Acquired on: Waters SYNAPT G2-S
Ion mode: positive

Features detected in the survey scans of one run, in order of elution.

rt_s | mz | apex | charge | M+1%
570 | 333.153 | 4.7e2 | - | -
570 | 399.248 | 3.9e2 | - | -
570 | 151.097 | 3.4e2 | - | -
570 | 537.256 | 2.4e2 | - | -
574 | 171.150 | 1.8e3 | - | -
574 | 114.067 | 1.6e3 | - | -
574 | 445.168 | 1.4e3 | - | -
574 | 319.262 | 7.6e2 | - | -
574 | 457.351 | 7.2e2 | - | -
574 | 389.207 | 6.1e2 | - | -
574 | 152.023 | 5.9e2 | - | -
574 | 252.877 | 5.3e2 | - | -
574 | 215.089 | 4.9e2 | - | -
574 | 441.298 | 4.6e2 | - | -
574 | 377.178 | 4.4e2 | - | -
574 | 336.838 | 4.3e2 | - | -
574 | 601.278 | 4.0e2 | - | -
574 | 359.104 | 3.9e2 | - | -
574 | 167.057 | 3.5e2 | - | -
574 | 241.178 | 2.8e2 | - | -
574 | 357.115 | 2.6e2 | - | -
577 | 327.230 | 3.8e3 | - | -
577 | 371.255 | 2.5e3 | - | -
577 | 373.233 | 1.4e3 | - | -
577 | 216.837 | 1.2e3 | - | -
577 | 230.143 | 8.1e2 | - | -
577 | 415.282 | 8.0e2 | - | -
577 | 449.199 | 5.9e2 | - | -
577 | 331.209 | 5.8e2 | - | -
577 | 207.110 | 4.8e2 | - | -
577 | 284.817 | 4.8e2 | - | -
577 | 684.205 | 4.7e2 | 1 | 66
577 | 347.133 | 4.4e2 | - | -
577 | 401.142 | 4.0e2 | - | -
577 | 621.272 | 3.7e2 | - | -
577 | 285.206 | 3.7e2 | - | -
577 | 174.082 | 3.6e2 | - | -
577 | 577.247 | 2.9e2 | - | -
577 | 175.124 | 2.7e2 | - | -
577 | 172.096 | 2.2e2 | - | -
